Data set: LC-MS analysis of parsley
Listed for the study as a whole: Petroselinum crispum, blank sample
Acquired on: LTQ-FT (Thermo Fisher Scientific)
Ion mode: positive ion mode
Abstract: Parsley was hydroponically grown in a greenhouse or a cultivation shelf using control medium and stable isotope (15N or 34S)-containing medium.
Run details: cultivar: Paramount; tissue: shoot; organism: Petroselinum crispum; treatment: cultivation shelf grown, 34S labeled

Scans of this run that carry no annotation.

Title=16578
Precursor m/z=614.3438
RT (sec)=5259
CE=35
m/z,Abund
215.0248,9
235.1982,13
300.6994,10
313.3858,15
335.1724,10
359.0602,11
369.2369,9
385.1543,12
391.1938,10
403.3697,10
413.3916,10
431.0965,9
441.0817,8
443.1221,9
445.2742,9
469.2543,11
483.1155,8
500.3874,14
504.4344,9
515.3541,13
528.4793,8
539.5519,13
540.4011,9
549.5101,15
551.8053,16
553.5093,34
554.1788,16
556.6395,9
567.4630,27
569.3317,8
577.5413,15
581.5117,20
586.3597,13
595.4221,100
596.5315,43
597.5404,8
END

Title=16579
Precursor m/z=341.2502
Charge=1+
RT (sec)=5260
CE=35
m/z,Abund
121.0616,4
135.1373,4
247.2162,5
299.2503,3
323.2446,100
END

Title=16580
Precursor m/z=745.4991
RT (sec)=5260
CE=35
m/z,Abund
219.1796,13
347.3665,19
409.3353,23
441.7160,12
450.3894,12
452.6873,16
453.3060,69
461.7198,12
462.5024,13
463.1630,12
467.5133,16
468.5082,28
490.2046,15
513.3748,19
517.2896,12
527.4174,22
529.3297,24
533.5084,100
551.6855,14
572.3370,15
573.2272,12
583.3826,18
590.4492,11
606.8687,14
615.5049,13
619.7183,14
657.5323,12
673.5038,30
676.8393,12
687.5016,16
699.6681,12
701.4172,28
704.3943,12
709.8549,19
727.1401,94
727.9131,53
END

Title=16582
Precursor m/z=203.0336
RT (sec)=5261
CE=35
m/z,Abund
131.0351,20
146.9967,44
158.9578,100
175.0196,29
END

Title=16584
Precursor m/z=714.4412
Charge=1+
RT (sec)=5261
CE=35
m/z,Abund
331.0768,21
353.4311,15
371.3720,20
384.3514,21
415.7018,18
425.2778,24
431.3177,15
432.1570,16
445.4916,17
461.4745,26
469.3267,16
485.5059,32
507.7806,13
513.6870,15
516.4925,20
517.4425,31
549.6009,32
551.4399,13
555.6731,18
564.7357,14
588.3314,18
601.5368,14
602.8641,18
614.7303,19
626.4727,33
633.0602,13
643.3505,14
653.7547,27
655.3346,13
656.4100,13
657.5182,13
668.2432,20
686.8627,13
694.4479,18
695.5807,64
696.5191,100
END

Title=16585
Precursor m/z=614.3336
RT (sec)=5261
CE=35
m/z,Abund
215.1909,7
348.9255,10
353.2864,8
356.4122,9
385.1931,7
409.3003,6
426.2979,12
445.0617,7
467.5515,10
478.2778,9
483.1874,8
488.4744,8
495.2047,16
499.3526,6
509.9412,8
512.4688,8
521.2924,12
535.4770,9
541.5173,7
553.5470,30
554.5066,16
555.3795,15
557.4943,6
560.0676,12
567.6948,16
569.3865,7
578.0136,7
579.1348,10
582.4657,9
584.1708,6
586.2704,8
590.5179,8
595.3600,100
596.4053,71
597.3184,25
605.3728,6
END

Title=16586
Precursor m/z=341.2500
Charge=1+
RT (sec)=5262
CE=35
m/z,Abund
121.1000,5
135.0328,5
247.2657,6
299.2784,3
305.2846,5
323.2791,100
END

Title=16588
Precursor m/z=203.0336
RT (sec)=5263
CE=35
m/z,Abund
131.0100,17
147.0098,46
159.0528,100
161.0821,4
175.0417,32
END

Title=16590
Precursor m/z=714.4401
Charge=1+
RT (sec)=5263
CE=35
m/z,Abund
210.0936,11
215.0681,11
285.1943,23
389.1771,14
431.3560,22
435.4470,19
438.0626,18
444.2087,13
479.6677,13
484.4481,11
487.7528,13
491.4000,20
513.4713,17
517.4694,15
525.6746,31
534.5718,15
547.1324,24
553.5449,11
565.9293,13
567.2300,11
589.4679,15
601.6365,24
629.5295,16
641.6964,21
647.5291,14
654.4515,27
655.5137,16
656.2985,11
670.8526,11
677.7820,12
680.3482,18
692.7318,26
695.6557,100
696.6199,83
697.6800,36
698.8807,15
END

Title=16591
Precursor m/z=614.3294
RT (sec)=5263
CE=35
m/z,Abund
180.9678,7
250.0019,6
255.2418,8
283.2333,6
287.1314,12
289.2606,7
291.1153,10
295.2816,12
335.3926,10
354.3313,6
361.0717,7
365.2842,8
376.6786,9
379.0350,11
384.4330,7
400.8123,10
411.1899,6
412.3373,7
440.9543,10
472.1453,6
525.2748,9
528.2823,7
539.4843,7
545.2653,9
551.3292,8
553.4254,34
554.3859,6
569.8679,7
573.0799,16
578.1074,7
578.7277,16
581.7043,10
585.3817,6
595.4454,100
596.4858,67
597.3492,11
END

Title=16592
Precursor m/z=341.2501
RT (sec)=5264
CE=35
m/z,Abund
135.1157,3
142.9076,3
247.1915,8
299.1246,4
305.2645,5
323.2604,100
END

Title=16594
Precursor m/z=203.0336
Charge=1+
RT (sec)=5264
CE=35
m/z,Abund
131.0437,20
147.0594,45
158.9815,100
161.0408,3
175.0073,37
END

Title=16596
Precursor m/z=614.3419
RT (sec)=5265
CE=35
m/z,Abund
213.0834,7
225.0217,7
249.0536,9
271.1420,14
277.2074,8
295.2050,8
315.1799,7
344.2646,8
397.1890,7
430.5196,8
439.3354,13
441.1028,9
455.4015,9
461.4435,11
469.2322,15
480.4739,9
481.4999,18
511.3764,8
517.9066,11
521.4507,12
525.4223,9
529.1882,12
538.0074,7
540.0754,9
551.5135,8
553.3393,15
554.3216,9
577.5300,14
578.1824,7
578.8410,19
583.3021,9
584.3578,14
595.4536,100
596.4572,75
597.4399,15
599.0799,9
END

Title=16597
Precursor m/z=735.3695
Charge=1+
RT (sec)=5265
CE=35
m/z,Abund
225.0824,11
241.2473,10
456.4243,13
457.3549,39
462.2731,15
464.4955,12
483.1951,12
484.9279,13
492.3560,12
507.9501,14
508.5544,13
509.2862,12
512.0080,13
517.3499,13
525.5885,12
526.7205,26
527.7477,15
533.0626,29
535.1376,10
558.6323,12
562.3875,12
583.3420,11
589.1415,14
591.1733,15
593.5311,13
600.4788,76
601.5644,25
631.6073,11
642.5390,31
675.5343,15
684.9328,19
691.2587,22
693.0469,10
698.6886,29
716.7495,100
717.6850,67
END

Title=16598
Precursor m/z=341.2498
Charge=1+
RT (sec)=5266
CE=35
m/z,Abund
121.0872,5
135.0207,5
247.2758,6
299.2300,4
305.3528,3
323.2315,100
END

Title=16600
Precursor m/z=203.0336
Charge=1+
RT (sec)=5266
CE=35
m/z,Abund
131.0422,18
147.0220,44
159.0837,100
175.0766,35
END

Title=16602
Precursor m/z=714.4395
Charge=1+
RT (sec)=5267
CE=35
m/z,Abund
242.2156,25
259.9597,24
333.3348,24
341.2003,24
348.8666,71
368.3120,32
370.4087,32
389.3698,32
390.3170,38
397.1059,49
419.2260,36
463.8231,25
474.2263,31
479.0223,48
514.7665,32
517.5490,49
525.4940,48
545.4052,26
571.5874,25
599.1404,84
609.6298,32
634.8267,29
651.4805,29
657.6906,29
665.5969,24
667.1196,30
668.3723,48
671.6598,33
682.6987,31
686.9254,52
692.1581,32
694.9355,52
696.2582,100
696.8860,34
697.8233,55
704.8723,31
END

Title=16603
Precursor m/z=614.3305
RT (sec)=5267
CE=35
m/z,Abund
219.1976,6
237.1508,10
277.2377,6
292.2690,10
323.0567,7
330.9661,5
333.4063,10
335.3812,8
337.2759,8
348.3244,8
366.8109,11
409.7312,9
441.2964,13
450.2006,6
483.2874,9
503.5612,5
521.5811,9
523.3052,8
532.3028,6
537.4017,16
539.3326,7
541.5131,5
553.3708,13
554.4024,7
555.3404,8
556.3608,9
567.5474,11
568.6224,9
573.3839,9
577.7298,7
579.1592,13
581.3481,11
587.5269,8
595.3565,100
596.4344,80
597.4014,36
END

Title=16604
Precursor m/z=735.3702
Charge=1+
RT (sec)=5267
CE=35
m/z,Abund
266.2127,22
291.2977,15
349.0128,9
392.2913,15
433.4301,13
456.3984,11
471.5397,10
483.4675,10
487.1137,11
489.4686,10
499.5256,10
500.3121,13
509.2595,23
525.3958,18
526.5181,20
542.1456,11
573.6241,15
591.6539,9
593.7184,10
599.9785,18
600.6244,16
605.5242,11
621.2012,13
622.9184,11
633.1388,16
642.6613,100
648.5815,9
653.5931,12
674.3983,14
677.5771,15
681.5964,12
690.4954,11
691.6685,11
703.6477,11
716.7354,55
717.6661,55
END

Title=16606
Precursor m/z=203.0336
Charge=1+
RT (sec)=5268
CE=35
m/z,Abund
131.0265,21
147.0086,45
159.0509,100
175.0178,39
END

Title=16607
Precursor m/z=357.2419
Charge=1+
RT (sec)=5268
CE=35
m/z,Abund
149.1017,10
151.1263,13
160.9776,15
163.0520,4
175.1345,14
177.0763,13
187.1069,9
189.1146,9
191.1205,69
202.0056,4
203.1267,7
205.1032,16
205.9780,4
207.1719,8
217.1730,4
221.1983,5
229.2732,6
232.8072,4
239.1404,7
241.2422,11
243.1786,6
255.2450,5
256.1969,5
257.1687,59
258.2863,18
259.2197,68
273.0514,37
275.1831,7
282.2755,7
283.2963,10
287.2525,4
300.1490,4
301.2898,12
321.3005,8
338.2944,42
339.2560,100
END

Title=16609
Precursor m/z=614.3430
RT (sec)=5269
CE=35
m/z,Abund
237.0963,6
277.1720,12
286.9899,6
290.9028,6
311.1328,6
339.1337,6
399.3925,8
408.7695,6
411.4330,6
423.3964,7
441.4572,7
469.4238,5
479.6567,6
497.5373,7
511.4613,6
516.5754,11
523.6098,6
525.4639,11
529.4367,6
532.2592,5
537.5816,9
551.5075,9
552.7369,6
553.3773,32
554.4032,8
555.4514,10
567.6714,5
569.2247,7
571.3721,5
579.0258,6
581.3996,5
582.9241,5
594.7795,9
595.5356,100
596.5231,46
597.3610,14
END

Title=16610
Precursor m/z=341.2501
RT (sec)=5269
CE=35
m/z,Abund
121.1109,5
135.1089,5
259.2105,3
299.2133,3
305.3237,3
323.2316,100
END

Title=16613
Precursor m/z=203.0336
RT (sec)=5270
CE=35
m/z,Abund
131.0021,22
146.9542,47
158.9560,100
161.1454,3
174.9642,27
END

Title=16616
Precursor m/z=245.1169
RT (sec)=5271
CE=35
m/z,Abund
133.0346,4
176.9854,100
187.0215,4
189.0809,20
201.1261,6
216.9564,3
227.2432,4
230.0466,3
END

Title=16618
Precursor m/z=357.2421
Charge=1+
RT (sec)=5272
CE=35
m/z,Abund
135.0136,5
149.1055,12
150.9896,14
161.1116,11
175.0984,14
177.1256,9
187.1446,15
189.0773,12
191.0969,83
192.1644,5
201.2573,6
203.1295,8
205.2214,20
207.1461,8
219.2532,5
221.1502,6
239.1277,5
241.1357,16
243.1928,6
255.2600,4
256.1750,8
257.1466,57
258.3146,29
259.1419,86
273.1562,31
275.2475,5
283.2676,12
299.1315,5
300.3762,6
301.2085,15
315.2440,6
321.2612,6
323.3339,6
325.3508,5
338.2679,54
339.3331,100
END

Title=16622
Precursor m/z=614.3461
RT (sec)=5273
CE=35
m/z,Abund
219.0052,6
317.0754,11
335.0113,19
359.2429,7
377.2721,11
399.4826,6
410.3701,9
412.9394,6
421.2767,10
424.8652,9
437.3481,10
451.9180,11
461.0928,7
463.3141,6
472.4534,8
481.5070,6
484.5693,10
485.4037,11
499.7808,16
512.5833,11
522.5439,6
540.1961,7
541.5859,6
546.0084,10
553.3137,27
554.3228,8
555.4774,16
558.3703,8
568.4053,12
577.3307,12
578.6242,18
583.6877,7
586.7039,11
595.4285,90
596.5740,100
597.4467,7
END

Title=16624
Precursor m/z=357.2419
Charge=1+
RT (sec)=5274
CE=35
m/z,Abund
148.9944,13
151.0472,16
161.0540,11
175.0916,15
177.0835,10
187.1339,12
189.1390,13
191.1368,76
203.1386,11
205.0958,25
206.1733,5
207.2550,9
219.1195,9
221.0301,10
229.1253,7
232.9909,5
239.1749,5
241.1848,16
243.2297,4
256.2849,9
257.1749,55
258.3264,39
259.2385,78
273.1553,44
274.2097,10
275.2422,7
282.1736,5
283.1626,18
287.2458,5
296.2054,5
300.1468,5
301.2685,11
315.2319,5
321.3386,6
338.3176,44
339.3258,100
END

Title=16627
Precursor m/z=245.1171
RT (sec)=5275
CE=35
m/z,Abund
132.9882,5
177.0007,100
187.0943,5
188.9300,17
201.1486,7
227.0553,3
230.0273,3
END

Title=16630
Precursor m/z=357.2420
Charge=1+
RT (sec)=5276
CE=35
m/z,Abund
149.1324,16
151.1063,17
161.0114,12
175.0885,16
177.0440,11
178.9756,4
187.1811,11
189.1445,14
190.1966,6
191.1591,79
203.1003,9
205.1392,17
207.1860,7
219.1589,7
221.1031,9
229.2408,5
239.1418,5
241.1006,15
243.1579,5
247.1165,5
255.1390,4
256.1651,5
257.1928,55
258.1821,17
259.1361,93
269.1118,4
273.1686,36
275.2923,5
282.2633,4
283.2216,12
295.2779,4
300.2117,4
301.2787,14
321.2412,4
338.3260,57
339.2368,100
END

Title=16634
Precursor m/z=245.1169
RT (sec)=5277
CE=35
m/z,Abund
133.0695,4
177.0324,100
187.0911,4
189.0691,16
201.1362,7
227.1463,3
230.1720,5
END

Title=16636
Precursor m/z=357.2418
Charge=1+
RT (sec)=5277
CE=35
m/z,Abund
137.0559,4
149.1046,13
151.0240,11
161.1200,12
175.0125,15
177.0461,12
187.1186,10
189.0218,12
190.1697,4
191.1403,65
201.1542,4
203.1739,9
205.2313,17
207.2567,7
219.1146,4
221.1154,6
233.0912,7
241.1568,18
243.2343,5
244.7510,4
255.2107,6
256.1478,8
257.2033,52
258.1772,18
259.2123,75
273.0953,34
275.3033,5
282.3197,6
283.2178,10
287.1606,6
297.2672,4
301.2452,6
321.2754,6
328.6635,5
338.3281,41
339.2722,100
END

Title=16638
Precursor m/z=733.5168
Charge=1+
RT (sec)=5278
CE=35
m/z,Abund
221.2666,45
231.0251,11
249.1785,11
263.2611,14
265.0112,14
291.2111,11
312.3434,9
325.2217,40
349.2055,21
351.3997,14
353.1260,23
363.4319,12
365.1904,10
367.2597,16
381.1848,21
383.3008,25
385.2027,9
391.1799,16
447.4890,14
451.4125,12
491.2250,26
506.9159,18
519.3723,36
525.4818,9
535.5882,21
571.7072,22
579.7600,10
599.4534,38
623.3004,9
641.5522,57
670.8150,13
687.3871,13
692.9317,17
697.5302,21
714.7735,16
715.6147,100
END

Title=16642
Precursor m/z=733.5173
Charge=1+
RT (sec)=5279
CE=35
m/z,Abund
221.0946,30
223.1604,15
239.1051,12
249.1755,9
261.2034,14
273.0540,15
291.1326,16
307.1981,11
325.1821,26
327.1172,10
335.3560,18
353.3106,49
355.2742,10
365.4225,13
381.1998,30
385.3389,18
391.2556,27
491.4854,17
507.3401,12
513.5541,10
517.2270,9
519.4925,36
525.5703,31
580.9911,10
598.9072,9
599.6537,29
621.6024,15
641.6521,32
651.6214,11
659.7618,10
682.8190,9
697.6959,29
705.6511,12
714.7441,21
715.6675,100
716.6035,10
END

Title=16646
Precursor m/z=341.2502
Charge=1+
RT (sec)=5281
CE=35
m/z,Abund
121.0652,4
135.0568,5
259.1294,3
299.0992,5
305.2443,4
323.2376,100
END

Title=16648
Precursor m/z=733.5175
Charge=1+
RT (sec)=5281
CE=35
m/z,Abund
207.1340,7
221.1535,29
255.1133,7
257.0913,7
261.2492,12
263.0956,8
269.1636,10
273.2434,10
277.3013,13
286.1916,8
289.2792,11
291.2307,9
303.3490,7
317.2104,7
325.3513,15
335.3052,7
351.3346,10
353.2828,37
381.2806,21
383.3923,16
455.1832,10
507.2947,13
513.5863,13
519.4815,17
525.4133,13
535.6115,10
541.3146,7
571.5607,9
599.6039,30
619.4268,8
633.5453,7
639.5353,9
641.5060,25
675.2495,9
714.8625,14
715.6780,100
END

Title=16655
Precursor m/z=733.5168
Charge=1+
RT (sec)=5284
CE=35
m/z,Abund
211.0611,8
221.1393,34
235.2675,18
249.2500,9
251.1087,12
253.2074,9
273.2305,15
283.2715,10
291.3617,10
317.3767,9
325.2186,31
327.2780,10
341.2214,9
351.4225,24
353.3640,26
359.4147,8
381.4070,29
383.3646,33
391.4601,12
421.5120,8
427.3192,9
437.4657,9
505.5192,9
507.4137,18
513.4875,36
518.9649,9
519.5790,16
525.5355,24
563.4480,9
599.4868,47
623.6626,12
633.7036,9
641.4344,61
697.5788,26
714.6426,22
715.7033,100
END

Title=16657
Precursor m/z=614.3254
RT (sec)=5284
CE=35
m/z,Abund
311.3649,7
317.1387,8
328.3188,10
335.2001,16
341.3232,7
345.3822,6
347.3649,7
403.1839,6
409.1917,16
412.2897,6
419.2154,6
442.2482,8
452.7224,6
453.5121,8
483.5204,7
486.2493,9
493.5280,7
498.5883,6
516.7615,10
519.5723,6
521.0592,12
525.4364,11
538.7245,6
550.5385,8
551.5911,6
552.6319,9
553.5267,22
555.3517,17
561.2863,7
569.5424,10
577.3515,21
578.8848,13
581.4774,6
595.4681,100
596.6038,52
597.4388,6
END

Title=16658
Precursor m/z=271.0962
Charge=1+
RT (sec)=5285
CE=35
m/z,Abund
152.9858,3
203.0089,100
END

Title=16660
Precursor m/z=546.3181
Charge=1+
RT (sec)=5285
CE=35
m/z,Abund
405.3500,100
528.3260,13
END
